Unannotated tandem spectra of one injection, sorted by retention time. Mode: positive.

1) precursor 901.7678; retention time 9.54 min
87.0605	16%
101.1151	2%
115.0995	2%
145.1239	2%
200.1577	2%
287.2346	2%
337.1672	2%
707.5934	2%
737.6391	3%
878.7629	9%
879.2583	12%
879.7571	4%
898.3115	3%
898.8266	3%
899.2928	23%
899.4393	2%
899.7935	22%
901.7711	100%

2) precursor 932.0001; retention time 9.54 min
117.1344	1%
175.1999	1%
447.4659	1%
505.5268	1%
563.5912	1%
621.6566	2%
679.7202	2%
737.7779	2%
795.8408	1%
796.8621	1%
853.9069	2%
921.0032	1%
928.0427	1%
928.5384	1%
929.0211	2%
929.5197	19%
930.0232	21%
931.9991	100%

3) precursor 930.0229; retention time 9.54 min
117.1350	15%
157.1838	8%
175.1978	16%
389.3994	10%
447.4657	17%
505.5249	19%
563.5935	18%
621.6547	21%
679.7185	19%
737.7823	25%
738.7819	11%
795.8417	29%
853.9095	16%
854.9072	11%
927.0443	11%
928.0425	8%
928.5093	14%
930.0237	100%

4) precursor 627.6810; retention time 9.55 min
99.1176	54%
115.1187	38%
117.1349	92%
175.1997	53%
186.1944	69%
215.2279	92%
233.2613	40%
244.2585	53%
247.9211	88%
248.2614	49%
267.2832	43%
286.9680	43%
306.3229	40%
389.3993	42%
447.4639	75%
554.5793	41%
621.6552	100%
627.6808	43%

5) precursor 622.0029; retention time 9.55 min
81.0614	57%
99.1179	71%
117.1365	100%
186.1950	88%
215.2282	60%
233.2635	43%
244.2574	71%
247.9222	67%
273.2868	56%
331.3376	57%
389.3983	42%
409.4178	64%
438.4529	51%
447.4579	46%
467.4856	46%
505.5283	44%
619.6030	97%
619.6445	46%

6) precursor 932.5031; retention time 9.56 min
99.1169	1%
117.1346	1%
175.1983	1%
447.4622	2%
563.5916	2%
621.6525	2%
679.7167	2%
737.7755	2%
738.7846	1%
795.8470	2%
853.9118	1%
854.9118	1%
911.9709	1%
929.5197	12%
930.0222	15%
930.5242	10%
930.9993	8%
932.5024	100%

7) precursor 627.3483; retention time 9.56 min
81.0625	40%
117.1352	100%
175.1982	43%
244.2593	45%
247.9238	37%
267.2811	43%
286.9662	39%
305.9889	63%
325.3432	52%
351.3584	40%
371.3822	41%
389.3999	67%
409.4173	44%
447.4624	94%
467.4861	40%
505.5321	46%
563.5894	52%
621.6599	55%

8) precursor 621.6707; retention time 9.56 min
81.0611	76%
117.1359	89%
157.1641	59%
175.1988	85%
215.2255	81%
233.2667	57%
247.9252	57%
267.2767	47%
331.3315	47%
389.4039	90%
409.4241	86%
438.4518	67%
447.4637	91%
467.4870	63%
505.5251	61%
563.5936	54%
619.3130	47%
619.6022	100%

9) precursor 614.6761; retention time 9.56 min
87.0767	37%
99.1170	34%
108.1281	58%
115.1201	44%
117.1344	100%
137.1602	36%
157.1603	34%
157.1827	46%
166.1920	62%
175.2011	75%
186.1939	40%
206.2189	36%
215.2295	69%
233.2603	64%
259.9535	33%
447.4627	42%
505.5429	34%
611.6121	31%

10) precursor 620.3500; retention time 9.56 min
81.0612	70%
99.1165	38%
115.1184	49%
117.1341	72%
175.1996	61%
186.1943	70%
233.2633	59%
247.9234	75%
331.3338	64%
371.3869	38%
380.3884	62%
389.3985	64%
409.4221	40%
438.4561	34%
447.4648	100%
467.4781	43%
505.5258	64%
563.5935	57%

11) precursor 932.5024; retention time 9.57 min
99.1170	1%
117.1348	1%
157.1822	1%
389.3985	1%
505.5281	2%
506.5336	1%
563.5910	2%
621.6562	2%
679.7236	2%
737.7806	2%
795.8445	2%
853.9137	2%
920.9989	1%
929.5225	15%
930.0235	17%
930.5252	10%
930.9994	7%
932.5024	100%

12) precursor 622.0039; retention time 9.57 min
81.0616	41%
117.1343	49%
157.1634	33%
175.1983	58%
186.1936	93%
244.2575	45%
247.9254	59%
267.2825	43%
380.3920	46%
389.3972	64%
409.4232	66%
438.4586	32%
447.4659	53%
467.4881	38%
505.5241	50%
563.5939	41%
619.6041	100%
619.6577	53%

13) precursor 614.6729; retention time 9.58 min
87.0780	31%
99.1167	39%
108.1271	100%
117.1348	90%
137.1594	47%
157.1796	33%
175.1995	78%
177.1862	28%
186.1944	35%
195.8810	29%
215.2309	49%
233.2578	34%
234.9184	27%
389.3945	48%
447.4662	58%
505.5275	53%
611.6146	28%
612.1252	37%

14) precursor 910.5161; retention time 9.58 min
87.0762	49%
99.1196	29%
101.1331	28%
108.1264	54%
115.1204	20%
117.1345	85%
157.1804	43%
159.1962	21%
166.1954	18%
175.1981	100%
204.2305	24%
233.2664	73%
262.2998	59%
291.3252	58%
291.8286	21%
320.3612	32%
349.3902	42%
599.6747	22%

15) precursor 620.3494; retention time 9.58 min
81.0619	65%
87.0765	35%
99.1162	55%
117.1352	91%
175.2000	42%
186.1930	90%
215.2290	53%
244.2600	35%
247.9230	86%
267.2784	58%
273.2930	57%
389.4016	72%
409.4223	47%
409.9228	41%
438.4564	48%
447.4629	100%
467.4875	39%
505.5168	41%

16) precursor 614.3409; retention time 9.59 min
81.0611	33%
99.1169	56%
108.1265	58%
115.1181	39%
117.1351	100%
137.1569	36%
157.1816	37%
166.1905	50%
175.1987	73%
186.1946	31%
195.8778	36%
196.2131	29%
215.2280	28%
233.2641	73%
389.3974	31%
447.4590	21%
611.6221	32%
612.6406	22%

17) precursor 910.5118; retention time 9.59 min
87.0765	33%
99.1187	20%
101.1336	29%
108.1259	24%
115.1183	53%
117.1348	100%
157.1806	31%
159.1975	18%
175.1990	80%
176.2049	26%
204.2309	23%
233.2635	52%
262.2939	34%
262.7939	16%
291.3322	17%
309.3482	16%
320.3562	24%
349.3925	19%

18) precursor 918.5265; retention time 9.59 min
99.1171	51%
101.1335	49%
117.1348	100%
157.1635	41%
175.1983	60%
186.1923	37%
233.2628	47%
244.2604	58%
273.2916	57%
302.3239	52%
360.3875	42%
447.4682	48%
505.5233	43%
563.5912	39%
621.6505	44%
679.7219	69%
737.7794	62%
916.9691	55%

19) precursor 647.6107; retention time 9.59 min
337.2331	100%
647.6121	22%

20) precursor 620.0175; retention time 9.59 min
81.0610	56%
117.1357	66%
157.1826	37%
175.1998	66%
186.1942	75%
215.2242	54%
247.9227	76%
248.2589	59%
267.2776	47%
273.2832	41%
371.3805	59%
389.3999	60%
438.4560	44%
447.4613	100%
467.4946	39%
496.5167	52%
505.5284	61%
525.5471	46%

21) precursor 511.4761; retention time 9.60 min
142.9922	100%
144.9893	9%
160.9956	4%
190.9786	5%
508.7725	24%
509.7283	5%
509.7764	10%
511.4771	16%

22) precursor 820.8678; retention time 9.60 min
87.0766	9%
117.1342	7%
177.1844	6%
206.2222	6%
337.2263	12%
429.4482	6%
764.4680	5%
764.8240	21%
765.1379	10%
797.8181	6%
798.3372	10%
800.8406	6%
816.8931	6%
817.3736	6%
817.9216	6%
818.3890	32%
818.8906	26%
820.8647	100%

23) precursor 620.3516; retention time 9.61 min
117.1347	100%
157.1639	41%
175.1995	45%
186.1948	51%
244.2602	61%
247.9241	57%
267.2787	58%
273.2938	53%
305.9861	46%
331.3336	44%
351.3534	50%
389.3960	55%
409.4268	53%
447.4613	65%
467.4828	44%
496.5179	40%
505.5237	42%
563.5861	36%

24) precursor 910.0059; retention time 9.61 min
87.0779	23%
99.1199	26%
101.1334	16%
108.1256	12%
115.1205	25%
117.1343	42%
137.1590	14%
157.1794	33%
175.1998	45%
176.2037	13%
195.2197	15%
204.2346	30%
233.2641	100%
262.2896	12%
262.7990	28%
291.3279	23%
320.3623	23%
349.3975	22%

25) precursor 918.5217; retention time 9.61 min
101.1329	34%
117.1349	100%
157.1806	47%
175.1982	74%
186.1948	41%
215.2267	47%
233.2629	54%
244.2592	65%
273.2903	85%
302.3222	68%
447.4671	50%
505.5250	49%
563.5920	58%
621.6517	72%
679.7157	53%
737.7804	57%
853.9071	42%
916.9733	54%

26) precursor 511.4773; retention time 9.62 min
142.9921	100%
161.0096	12%
410.4177	5%
508.7693	21%
509.6907	5%
509.7748	17%
511.4714	20%

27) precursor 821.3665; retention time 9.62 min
99.1175	12%
101.1063	4%
157.1812	7%
206.2153	5%
291.3272	4%
337.2307	13%
371.3770	5%
765.1531	6%
765.5007	5%
777.8152	4%
797.8542	10%
798.3727	8%
817.3712	7%
817.8569	6%
818.3869	29%
818.8914	20%
819.3948	17%
821.3647	100%

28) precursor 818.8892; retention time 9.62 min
87.0776	22%
117.1399	19%
157.1780	28%
177.1861	20%
337.2222	24%
469.4927	21%
765.1511	27%
797.8521	29%
798.3516	19%
814.8440	35%
815.3506	43%
815.8588	82%
815.9799	19%
816.1085	16%
816.3760	100%
816.8301	16%
817.3486	20%
818.9011	42%

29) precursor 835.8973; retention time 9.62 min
87.0763	28%
99.1168	20%
117.1326	33%
175.2012	20%
186.1920	14%
207.2026	12%
215.2395	14%
248.2611	17%
325.3424	16%
389.3964	13%
438.4543	13%
467.4882	22%
757.2677	15%
784.1438	20%
795.8390	15%
833.4354	22%
833.9354	19%
835.8942	100%

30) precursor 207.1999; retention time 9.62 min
83.0929	8%
84.0739	5%
84.0966	4%
124.1327	20%
148.1419	21%
149.1469	6%
150.1224	4%
156.0370	3%
165.1757	81%
166.1604	16%
207.2018	100%

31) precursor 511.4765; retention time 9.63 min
142.9924	100%
144.9875	6%
161.0100	9%
508.7710	20%
511.4778	21%

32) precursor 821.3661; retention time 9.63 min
99.1198	8%
157.1824	13%
177.1888	5%
206.2193	6%
234.2676	8%
235.2436	9%
337.2284	13%
679.7224	5%
764.4756	8%
764.8115	9%
765.1447	11%
797.8537	16%
798.3372	6%
817.1984	8%
818.3947	15%
818.9019	37%
819.3914	18%
821.3672	100%

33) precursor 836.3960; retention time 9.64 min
87.0753	13%
117.1342	13%
157.1780	17%
215.2258	20%
273.2931	16%
371.3777	13%
447.4660	15%
496.5229	9%
526.0609	10%
554.5840	14%
555.0889	9%
783.8365	12%
832.8827	9%
833.4043	9%
833.9090	19%
833.9539	13%
834.4434	11%
836.3983	100%

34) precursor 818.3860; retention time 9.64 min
87.0751	15%
101.1319	16%
108.1277	14%
115.1165	22%
117.1310	14%
157.1852	24%
206.2193	19%
371.3615	14%
536.4683	25%
764.8162	14%
793.3257	14%
798.3533	40%
814.7702	14%
814.8459	86%
815.3483	100%
815.8695	68%
816.3772	78%
818.3971	47%

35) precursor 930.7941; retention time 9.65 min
87.0607	10%
115.0981	5%
117.1129	9%
244.2094	5%
447.3784	7%
505.4281	9%
563.4834	12%
621.5352	9%
679.5901	10%
680.5912	6%
737.6412	13%
795.6909	8%
796.6934	5%
907.8055	7%
926.8426	6%
928.3176	21%
928.8198	34%
930.7964	100%

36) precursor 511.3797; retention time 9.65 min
142.9643	100%
254.2910	6%
282.3257	6%
508.6718	11%
511.3862	4%

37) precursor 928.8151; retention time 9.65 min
87.0600	77%
99.0980	37%
117.1124	35%
233.2172	41%
337.1690	37%
389.3290	34%
448.3792	37%
505.4313	43%
563.4792	74%
621.5394	64%
679.5869	72%
680.5848	42%
737.6552	45%
738.6383	34%
795.6915	49%
853.7448	37%
908.2923	67%
928.8159	100%

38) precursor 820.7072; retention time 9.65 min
117.1110	8%
157.1521	14%
175.1656	11%
264.2277	5%
293.2508	6%
337.1663	11%
426.3704	5%
429.3770	6%
763.5401	7%
764.6667	5%
765.0142	6%
768.5912	5%
798.2021	12%
816.7255	10%
817.2006	8%
818.2361	17%
818.7343	23%
820.7106	100%

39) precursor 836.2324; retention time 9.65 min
87.0622	20%
99.0998	7%
117.1144	21%
145.1104	10%
175.1768	8%
203.1634	8%
215.1801	9%
337.1643	7%
447.3805	8%
467.3953	13%
554.4799	8%
641.5546	9%
737.6395	9%
795.6943	8%
833.2610	23%
833.7629	23%
834.2694	15%
836.2410	100%

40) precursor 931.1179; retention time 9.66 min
87.0419	5%
117.0896	6%
175.1337	6%
447.2908	4%
505.3337	6%
563.3761	5%
621.4246	4%
679.4567	7%
737.5081	5%
795.5476	4%
907.6222	6%
908.1185	6%
908.6267	5%
911.6271	3%
928.1443	23%
928.6467	26%
929.1616	68%
931.1205	100%

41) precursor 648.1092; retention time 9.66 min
164.9176	5%
254.9585	4%
337.0532	4%
337.1036	100%
338.1086	18%
505.3380	4%
648.1059	50%

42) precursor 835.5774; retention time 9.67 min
87.0427	15%
99.0781	7%
117.0895	15%
175.1330	16%
233.1700	8%
244.1664	6%
255.1562	9%
267.1726	7%
325.2224	6%
728.5173	7%
737.5035	6%
757.0062	6%
783.5352	14%
783.8153	5%
833.0929	25%
833.6033	25%
833.6451	11%
835.5763	100%

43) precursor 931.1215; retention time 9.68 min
81.0307	4%
87.0442	13%
117.0893	6%
447.2935	3%
563.3826	4%
621.4211	5%
679.4632	5%
737.4937	6%
795.5390	4%
853.5815	4%
907.6202	6%
908.1151	8%
908.6201	8%
927.1927	3%
928.1451	23%
928.6434	29%
929.1646	33%
931.1221	100%

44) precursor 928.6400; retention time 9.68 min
87.0449	61%
117.0905	18%
157.1082	12%
505.3355	24%
563.3776	28%
621.4155	23%
622.4411	16%
679.4584	14%
737.5068	18%
795.5359	14%
907.6226	33%
908.1222	43%
908.6202	27%
911.6360	21%
925.6788	14%
926.1717	19%
926.6619	21%
928.6439	100%

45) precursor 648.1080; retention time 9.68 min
186.1234	5%
233.1748	4%
337.1049	100%
338.1093	17%
646.4403	4%
648.1038	38%

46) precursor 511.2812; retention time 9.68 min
142.9379	85%
144.9361	6%
160.9468	8%
253.2615	11%
254.2464	100%
255.2531	6%
271.2757	18%
272.2771	10%
281.2946	18%
282.2793	54%
283.2823	17%
299.3112	11%
491.4897	5%
508.5047	7%
508.5780	12%
509.5038	56%
509.5854	5%
511.2831	7%

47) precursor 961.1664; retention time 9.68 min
117.0910	8%
175.1320	4%
185.9351	3%
313.1470	3%
331.2371	3%
337.1046	4%
445.2767	3%
505.3438	4%
679.4944	3%
795.5493	3%
931.6358	4%
957.3405	3%
957.6863	9%
958.1847	23%
958.6912	18%
959.1934	9%
959.6579	29%
961.1663	100%

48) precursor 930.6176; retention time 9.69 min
87.0432	8%
175.1338	2%
302.2073	2%
563.3748	3%
621.4130	4%
795.5331	2%
843.5535	2%
879.6194	2%
907.6137	6%
908.1185	7%
908.6169	3%
909.1044	2%
926.6703	4%
927.1649	2%
928.1394	25%
928.5485	2%
928.6400	31%
930.6193	100%

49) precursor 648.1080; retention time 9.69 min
99.0808	7%
117.0905	4%
186.1232	5%
254.9575	5%
337.1029	100%
338.1097	17%
646.4279	6%
648.1086	73%

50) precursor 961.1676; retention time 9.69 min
115.0750	2%
117.0924	3%
215.1431	3%
563.3863	4%
621.4163	4%
737.5060	4%
853.5798	2%
957.1915	2%
957.6788	4%
958.0068	3%
958.1888	18%
958.3112	3%
958.6107	2%
958.6939	17%
959.0087	3%
959.1893	8%
959.6573	20%
961.1674	100%

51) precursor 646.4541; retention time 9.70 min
81.0304	7%
99.0797	7%
117.0927	11%
186.1232	17%
215.1502	9%
236.9459	8%
256.9533	6%
267.1837	8%
305.8709	11%
337.1034	100%
338.1081	8%
380.2104	5%
409.2697	5%
441.3022	5%
487.3219	5%
563.3745	6%
621.4130	5%
646.4568	8%

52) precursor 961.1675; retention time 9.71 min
117.0903	3%
215.1504	2%
447.2863	2%
505.3330	2%
621.4208	2%
679.4590	2%
737.5032	3%
795.5364	4%
957.1852	2%
957.3252	2%
957.6894	4%
958.1781	10%
958.4963	2%
958.6863	14%
959.1161	3%
959.1953	9%
959.6510	15%
961.1702	100%

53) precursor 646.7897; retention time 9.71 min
115.0746	6%
117.0919	14%
186.1289	8%
213.9328	6%
215.1470	7%
233.1780	8%
238.9460	6%
247.8271	13%
302.2078	7%
305.8694	9%
337.1027	100%
338.1063	7%
389.2492	8%
496.3329	7%
505.3344	8%
525.3500	9%
621.4207	10%
640.7775	8%

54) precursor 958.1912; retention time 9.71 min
115.0779	17%
117.0929	36%
157.1197	15%
175.1311	15%
418.7946	14%
447.3008	30%
505.3351	41%
563.3754	42%
621.4085	20%
679.4606	33%
737.5034	21%
795.5369	33%
796.5438	14%
852.5640	14%
911.6164	23%
937.1614	14%
954.6498	12%
958.1860	100%

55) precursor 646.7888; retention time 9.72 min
81.0312	7%
99.0799	7%
117.0886	11%
186.1225	7%
215.1473	7%
233.1737	12%
244.1649	8%
247.8245	5%
267.1792	13%
273.1898	6%
305.8748	6%
313.2021	6%
331.2276	5%
337.1030	100%
563.3802	6%
621.4176	8%
622.4186	6%
646.7961	11%

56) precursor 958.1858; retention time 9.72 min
99.0798	16%
117.0918	14%
175.1321	25%
389.2527	16%
445.2735	17%
447.2879	19%
505.3318	20%
563.3723	14%
621.4176	30%
679.4531	34%
737.5022	17%
795.5402	37%
853.6079	16%
899.6191	12%
911.6450	16%
955.7167	17%
956.1917	18%
958.1891	100%

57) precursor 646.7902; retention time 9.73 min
81.0307	11%
99.0814	11%
117.0898	21%
175.1323	11%
186.1233	17%
244.1655	11%
247.8307	18%
267.1796	21%
273.1858	15%
325.2199	11%
337.1045	100%
389.2545	9%
409.2638	12%
447.2962	13%
505.3364	9%
563.3819	13%
621.4173	13%
646.7926	15%

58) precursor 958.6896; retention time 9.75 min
99.0811	6%
117.0914	7%
175.1312	8%
233.1798	6%
447.2919	10%
505.3302	8%
563.3792	8%
621.4229	12%
679.4520	15%
737.5065	6%
795.5458	10%
853.6026	6%
911.6321	8%
949.6683	6%
955.7114	12%
956.2029	8%
957.1857	13%
958.6924	100%

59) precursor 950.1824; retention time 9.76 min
99.0797	38%
101.0955	46%
115.0741	33%
117.0899	84%
175.1330	52%
215.1475	38%
233.1724	57%
244.1636	38%
273.1875	62%
302.2070	49%
360.2533	36%
389.2604	35%
447.2952	40%
563.3817	42%
737.5168	33%
945.6483	45%
946.1459	100%
946.6464	81%

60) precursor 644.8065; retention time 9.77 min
117.0890	97%
175.1313	35%
186.1225	41%
233.1735	37%
247.8310	67%
248.1650	36%
267.1780	45%
306.2076	39%
331.2107	35%
380.2491	35%
389.2520	82%
447.2906	100%
467.3098	33%
496.3327	43%
505.3354	54%
525.3521	35%
563.3801	49%
621.4198	66%

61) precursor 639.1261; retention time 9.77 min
81.0296	61%
99.0799	46%
117.0904	56%
175.1313	63%
186.1230	38%
244.1662	73%
247.8287	100%
267.1791	61%
273.1879	71%
325.2026	58%
337.1050	41%
389.2453	61%
409.2650	44%
438.7959	48%
447.2912	73%
467.3099	49%
505.3273	60%
637.4346	50%

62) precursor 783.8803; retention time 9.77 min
87.0425	10%
117.0900	13%
175.1305	10%
389.2549	8%
445.2410	5%
525.3484	9%
554.3707	6%
563.4001	6%
737.4992	7%
741.9880	6%
778.9025	5%
780.5323	9%
780.5751	8%
781.2114	11%
781.5434	17%
781.8874	26%
782.2250	29%
783.8741	100%

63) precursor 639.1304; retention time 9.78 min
81.0316	63%
117.0916	100%
247.8287	67%
267.1754	66%
325.2002	60%
337.1043	46%
342.2206	61%
380.2392	59%
389.2487	60%
409.2724	66%
438.2910	65%
438.7876	50%
447.2927	100%
467.3067	68%
496.3329	66%
505.3383	69%
563.3865	45%
621.4234	78%

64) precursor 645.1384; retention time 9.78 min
81.0307	46%
117.0909	100%
175.1328	49%
186.1237	73%
233.1736	47%
247.8309	57%
267.1779	57%
305.8733	68%
313.1996	45%
325.2162	46%
380.2499	45%
389.2490	94%
438.2901	80%
447.2950	78%
467.3076	59%
505.3383	70%
563.3729	75%
621.4168	76%

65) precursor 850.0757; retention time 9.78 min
99.0798	7%
142.9392	26%
157.1241	12%
255.1549	7%
273.1912	9%
365.1331	9%
805.5220	7%
806.5305	8%
809.0012	6%
826.5739	17%
827.0770	13%
827.5593	9%
845.5931	7%
847.0992	37%
847.2481	7%
847.5921	35%
848.0977	18%
850.0779	100%

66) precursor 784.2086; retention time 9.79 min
81.0296	11%
87.0434	27%
175.1307	10%
554.3825	7%
583.3905	7%
617.4040	7%
679.4550	7%
737.4980	7%
776.2205	7%
776.5447	7%
780.5096	9%
781.2054	9%
781.5411	17%
781.8815	19%
782.2264	29%
782.3730	7%
782.5601	24%
784.2095	100%

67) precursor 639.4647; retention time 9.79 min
99.0794	43%
117.0901	63%
175.1324	42%
186.1241	54%
215.1451	54%
233.1745	53%
244.1678	40%
247.8307	100%
248.1644	34%
273.1891	40%
302.2062	42%
305.8754	37%
380.7499	37%
389.2495	53%
409.2688	38%
438.2814	38%
447.2955	34%
505.3346	47%

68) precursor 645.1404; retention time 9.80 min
81.0304	53%
99.0799	50%
117.0906	91%
175.1300	54%
186.1234	49%
233.1743	42%
247.8289	44%
267.1779	59%
305.8747	44%
380.2514	42%
389.2526	67%
438.2883	49%
447.2921	100%
467.3083	58%
496.3310	44%
505.3330	87%
563.3690	46%
621.4181	54%

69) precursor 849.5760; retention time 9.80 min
87.0433	6%
99.0787	8%
142.9405	9%
157.1210	10%
197.1216	5%
225.0291	5%
365.1532	5%
797.5493	6%
805.5450	10%
827.0740	6%
845.0751	6%
845.5773	10%
846.5582	6%
847.1009	27%
847.2526	6%
847.5861	14%
847.9165	5%
849.5837	100%

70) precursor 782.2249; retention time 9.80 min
81.0335	32%
101.0966	37%
157.1214	54%
175.1320	64%
244.1626	27%
331.2247	42%
439.2830	35%
466.2964	30%
505.3538	32%
612.4172	33%
641.4555	27%
679.4598	40%
737.5038	46%
779.4586	28%
779.5265	58%
780.2349	32%
780.4943	41%
782.2253	100%

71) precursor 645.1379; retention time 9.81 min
81.0310	59%
99.0802	72%
117.0908	85%
157.1219	53%
175.1331	98%
186.1236	92%
215.1429	88%
247.8313	89%
267.1807	85%
273.1866	50%
325.2182	56%
389.2504	71%
409.2699	87%
438.2895	74%
447.2946	86%
505.3348	51%
563.3787	100%
621.4200	79%

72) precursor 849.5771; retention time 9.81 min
87.0443	5%
142.9382	11%
157.1204	6%
235.1559	5%
331.7332	4%
429.3021	5%
805.5236	5%
808.0002	8%
826.5721	15%
827.0728	8%
845.5847	6%
846.0887	5%
846.2418	5%
846.5823	7%
847.1078	23%
847.5041	5%
847.5939	22%
849.5779	100%

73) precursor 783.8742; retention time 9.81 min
81.0310	7%
87.0433	7%
99.0787	4%
117.0916	5%
175.1313	9%
311.8727	4%
429.2827	5%
445.2385	5%
467.3121	4%
496.3279	4%
679.4623	4%
699.9872	4%
767.5121	4%
781.2045	6%
781.5427	15%
781.8835	13%
782.2316	19%
783.8755	100%

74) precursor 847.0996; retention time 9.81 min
87.0415	11%
117.0913	25%
142.9385	12%
215.1622	12%
233.1768	13%
244.1623	10%
805.5371	12%
821.0546	13%
826.5695	21%
826.6087	13%
827.0839	14%
842.9227	11%
843.5616	100%
844.0570	73%
844.5740	95%
845.0809	55%
845.5905	23%
847.0872	38%

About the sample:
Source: Homo sapiens
Instrument: maXis
Material: feces
Dataset: Danone fermentation study
Accession: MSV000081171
